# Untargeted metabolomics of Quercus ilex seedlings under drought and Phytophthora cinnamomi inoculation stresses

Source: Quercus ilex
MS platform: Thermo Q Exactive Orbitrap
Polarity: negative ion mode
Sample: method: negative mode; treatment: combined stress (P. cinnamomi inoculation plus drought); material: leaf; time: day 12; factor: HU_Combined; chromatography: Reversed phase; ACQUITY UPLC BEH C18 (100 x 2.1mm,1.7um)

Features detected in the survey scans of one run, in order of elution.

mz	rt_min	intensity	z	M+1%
201.0404	1.71	2.8e6	-	-
186.0771	1.71	1.2e6	-	-
391.0306	1.71	9.3e5	-	-
198.9363	1.72	2.4e6	-	-
112.9813	1.72	1.9e6	-	-
205.0352	1.72	1.2e6	-	-
78.9590	1.72	6.0e6	-	-
96.9601	1.74	2.6e6	-	-
96.9601	1.75	2.9e6	-	-
114.9339	1.75	9.2e5	-	-
100.9335	1.76	3.4e6	-	-
134.8945	1.76	1.7e6	-	-
117.9286	1.77	2.0e6	1	10
194.9057	1.79	8.5e5	-	-
113.9887	1.83	6.0e6	-	-
101.0243	1.85	9.4e5	-	-
154.9281	1.85	8.6e5	-	-
87.0087	1.85	7.7e5	-	-
212.9107	1.86	1.1e6	-	-
78.9590	1.87	5.7e6	-	-
241.8920	1.87	4.9e6	-	-
100.9335	1.87	3.4e6	-	-
144.9233	1.87	1.5e6	-	-
309.8793	1.88	9.7e5	-	-
198.9178	1.88	7.7e5	-	-
101.0243	1.91	8.4e5	-	-
78.9590	1.92	5.2e6	-	-
113.9887	1.92	5.8e6	-	-
78.9590	1.95	5.4e6	-	-
239.9029	1.96	9.2e5	-	-
207.9311	1.97	5.3e6	-	-
78.9590	1.99	5.3e6	-	-
78.9590	2.02	5.6e6	-	-
113.9887	2.03	5.6e6	-	-
147.0662	2.03	2.0e6	-	-
247.8577	2.05	9.1e5	-	-
112.9817	2.06	1.9e6	-	-
78.9590	2.06	5.8e6	-	-
113.9887	2.06	5.7e6	-	-
112.9818	2.06	2.1e6	-	-
101.0243	2.07	9.2e5	-	-
96.9601	2.08	2.6e6	-	-
291.8745	2.08	1.1e6	-	-
145.9307	2.09	1.5e6	-	-
265.0927	2.10	1.6e6	-	-
164.9569	2.13	8.1e6	-	-
78.9590	2.13	5.6e6	-	-
78.9590	2.19	5.5e6	-	-
100.9335	2.19	2.6e6	-	-
112.9822	2.21	1.9e6	-	-
285.9084	2.21	9.3e5	-	-
117.9286	2.22	1.8e6	-	-
78.9590	2.23	5.8e6	-	-
78.9590	2.25	5.0e6	-	-
147.0662	2.27	1.5e6	-	-
331.0669	2.27	7.7e5	-	-
235.9260	2.27	6.7e6	-	-
78.9590	2.28	5.2e6	-	-
112.9817	2.32	2.1e6	-	-
96.9601	2.33	2.2e6	-	-
113.9887	2.33	6.2e6	-	-
78.9590	2.36	5.3e6	-	-
147.0662	2.36	1.6e6	-	-
87.0087	2.38	7.5e5	-	-
78.9590	2.43	4.7e6	-	-
515.0162	2.44	1.5e6	2	39
933.0636	2.44	2.1e6	1	44
205.0352	2.44	1.7e6	-	-
477.0191	2.44	1.6e6	2	49
125.0242	2.45	2.3e6	-	-
465.0202	2.45	1.1e6	2	60
526.0072	2.45	1.0e6	2	48
538.4890	2.45	9.2e5	2	47
147.0298	2.45	7.7e5	-	-
315.0720	2.48	1.7e6	-	-
117.0556	2.51	8.2e6	-	-
78.9590	2.51	4.9e6	-	-
185.0429	2.51	9.3e5	1	8
232.9443	2.53	1.1e6	-	-
411.0237	2.55	1.8e6	1	17
173.0817	2.56	2.0e6	1	9
325.1066	2.56	1.4e6	1	14
401.1087	2.57	4.1e6	1	20
645.1881	2.57	1.2e6	1	26
536.0698	2.58	4.4e6	2	50
391.0305	2.58	3.6e6	2	37
783.0683	2.59	6.1e6	1	38
881.0455	2.59	9.0e5	1	38
78.9590	2.60	4.5e6	-	-
451.1456	2.61	8.5e5	1	18
387.0832	2.62	7.6e5	1	20
113.9887	2.63	6.5e6	-	-
187.0247	2.64	1.0e6	1	10
78.9590	2.64	4.0e6	-	-
100.9335	2.65	3.3e6	-	-
111.0088	2.65	1.5e6	1	8
441.0440	2.66	4.6e6	1	15
457.0599	2.66	2.6e6	1	16
144.9233	2.66	1.3e6	-	-
341.0514	2.66	1.1e6	-	-
